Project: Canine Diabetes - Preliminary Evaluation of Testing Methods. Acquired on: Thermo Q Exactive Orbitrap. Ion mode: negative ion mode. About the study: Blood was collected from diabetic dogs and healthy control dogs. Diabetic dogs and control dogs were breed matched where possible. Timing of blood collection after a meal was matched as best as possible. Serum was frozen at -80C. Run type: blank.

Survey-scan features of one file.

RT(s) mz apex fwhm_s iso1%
39 624.824 2.8e4 1 -
39 716.809 2.8e4 1 -
39 232.987 2.6e4 1 -
39 394.891 1.3e5 2 -
39 580.866 1.2e5 2 -
39 604.876 1.1e5 2 -
39 444.891 1.1e5 3 -
39 510.885 1.1e5 2 -
39 514.895 9.6e4 2 -
39 602.847 7.0e4 2 -
39 466.881 6.8e4 2 -
39 199.981 6.5e4 3 -
39 140.981 6.4e4 3 -
39 672.862 6.4e4 1 -
39 254.927 6.0e4 3 -
39 129.976 5.9e4 3 -
39 694.881 5.5e4 2 -
39 692.839 4.9e4 1 -
39 740.846 4.3e4 1 -
39 596.837 4.1e4 2 -
39 534.869 3.9e4 2 -
39 474.897 3.6e4 3 -
39 532.853 3.2e4 1 -
39 142.996 2.7e4 3 -
39 512.845 2.6e4 1 -
39 128.960 1.5e5 3 -
39 262.919 1.5e5 2 -
39 247.948 1.1e5 2 -
39 336.941 9.6e4 2 -
39 462.878 7.5e4 3 -
39 664.848 5.9e4 2 -
39 350.898 5.6e4 2 -
39 335.928 5.2e4 3 -
39 167.991 5.1e4 3 -
39 398.894 4.4e4 2 -
39 396.876 4.1e4 2 -
39 714.833 4.0e4 1 -
39 438.863 3.8e4 2 -
39 196.947 3.6e4 1 -
39 464.867 3.6e4 1 -
39 736.809 3.3e4 1 -
39 296.890 2.9e4 3 -
39 232.944 6.2e4 3 -
39 348.893 6.2e4 3 -
39 324.888 5.2e4 3 -
39 582.887 4.6e4 2 -
39 172.949 4.3e4 2 -
39 538.903 3.5e4 3 -
39 506.848 3.4e4 2 -
39 414.866 3.1e4 2 -
39 460.864 2.8e4 2 -
40 216.939 1.2e5 3 -
40 155.991 8.4e4 3 -
40 126.944 7.4e4 3 -
40 328.916 7.2e4 2 -
40 392.877 6.2e4 3 -
40 186.002 4.4e4 4 -
40 258.925 3.8e4 3 -
40 322.872 2.8e4 4 -
40 282.921 2.5e4 3 -
40 92.007 1.5e5 35 -
40 326.903 9.1e4 3 -
40 111.973 8.6e4 4 -
40 440.893 8.4e4 2 -
40 552.870 6.1e4 3 -
40 320.924 4.4e4 2 -
40 370.901 3.8e4 2 -
40 374.887 3.1e4 2 -
40 568.835 2.9e4 1 -
40 298.887 2.8e4 4 -
40 256.900 5.1e4 9 -
40 229.963 5.0e4 4 -
40 396.896 3.4e4 2 -
40 366.861 3.3e4 2 -
40 137.981 3.1e4 4 -
40 246.970 9.5e4 4 -
40 138.965 9.1e4 5 -
40 530.881 6.0e4 2 -
40 352.905 4.1e4 4 -
40 164.992 3.9e4 1 -
40 456.858 2.9e4 1 -
40 103.999 2.6e4 1 -
40 88.901 1.0e5 2 -
40 192.929 2.3e4 3 -
41 344.880 7.5e4 4 -
41 328.907 4.8e4 3 -
41 230.899 2.4e4 2 -
41 127.999 3.6e4 4 -
41 145.997 2.4e4 1 -
41 89.075 1.5e5 3 -
41 89.011 1.2e5 2 -
41 88.899 9.6e4 1 -
41 360.879 3.8e4 2 -
41 181.982 3.7e4 1 -
41 216.998 2.8e4 2 -
41 341.930 2.4e4 2 -
41 97.004 1.2e5 3 -
41 300.913 7.9e4 2 -
41 233.924 5.0e4 2 -
41 119.947 3.7e4 2 -
41 478.875 3.5e4 2 -
41 286.951 3.3e4 2 -
41 104.035 3.0e4 2 -
41 240.945 2.9e4 2 -
41 168.981 2.3e4 2 -
42 173.957 9.7e4 2 -
42 312.897 6.6e4 2 -
42 296.941 5.9e4 2 -
42 154.947 5.2e4 2 -
42 209.934 4.8e4 2 -
42 102.020 4.7e4 6 -
42 248.919 4.6e4 3 -
42 94.980 4.6e4 3 -
42 124.007 2.7e4 2 -
42 278.930 1.2e5 2 -
42 230.956 1.2e5 3 -
42 356.907 1.1e5 2 19
42 231.955 1.1e5 3 -
42 288.950 1.0e5 2 -
42 370.868 9.6e4 2 33
42 228.941 9.4e4 3 -
42 292.891 8.3e4 2 27
42 138.031 5.2e4 3 -
42 146.010 4.4e4 4 -
42 122.976 4.2e4 2 -
42 229.916 4.1e4 25 -
42 144.976 3.6e4 6 -
42 287.953 3.1e4 2 -
42 280.938 2.9e4 2 -
42 234.922 2.9e4 2 -
42 364.889 2.4e4 1 -
42 286.912 1.3e5 2 -
42 148.955 1.1e5 9 -
42 219.963 6.2e4 2 -
42 311.901 6.2e4 3 -
42 346.878 5.8e4 3 12
42 288.909 5.3e4 2 -
42 117.019 4.9e4 4 -
42 320.886 3.7e4 2 -
42 171.911 2.7e4 4 -
42 130.957 2.4e4 3 -
42 254.940 2.5e4 2 -
43 96.009 4.0e4 9 -
43 170.833 4.0e4 4 -
43 376.895 3.2e4 2 -
43 201.015 2.6e4 2 -
43 222.936 1.3e5 2 -
43 168.836 3.7e4 2 -
43 217.030 3.5e4 2 -
43 143.035 2.7e4 2 -
43 120.002 2.7e4 1 -
43 179.056 1.4e5 3 -
43 225.062 9.4e4 3 -
43 259.816 8.6e4 1 -
43 210.972 8.1e4 1 -
43 113.024 4.1e4 8 -
43 260.969 3.3e4 2 -
43 145.062 2.7e4 2 -
43 238.891 2.3e4 2 -
43 138.988 4.0e4 3 -
43 116.035 2.6e4 4 -
43 119.035 2.3e4 1 -
44 89.075 1.0e5 1 -
44 136.932 9.3e4 3 -
44 74.961 4.1e4 2 -
44 236.969 3.2e4 1 -
44 279.980 2.3e4 1 -
44 180.900 1.3e5 4 -
44 215.033 1.3e5 2 -
44 148.944 1.2e5 3 -
44 154.899 1.0e5 2 -
44 156.895 8.6e4 2 -
44 180.881 7.6e4 3 -
44 252.907 6.6e4 3 -
44 88.901 6.4e4 6 -
44 182.896 4.1e4 3 -
44 258.925 3.9e4 2 -
44 172.868 3.7e4 2 -
44 214.999 3.2e4 3 -
44 280.975 3.0e4 1 -
44 254.904 2.5e4 2 -
44 126.881 2.4e4 2 -
44 208.917 1.3e5 3 -
44 92.928 1.2e5 2 -
44 82.971 1.2e5 3 -
44 94.925 1.1e5 2 -
44 193.816 1.0e5 2 -
44 215.995 1.0e5 4 -
44 170.871 5.6e4 3 -
44 154.928 4.7e4 3 -
44 196.811 4.5e4 1 -
44 207.837 4.3e4 4 -
44 210.914 4.2e4 2 -
44 230.898 3.9e4 2 -
44 141.994 3.7e4 2 -
44 138.907 3.0e4 2 -
44 198.888 2.9e4 1 -
44 138.929 2.5e4 2 -
44 185.875 2.4e4 1 -
44 148.950 2.3e4 3 -
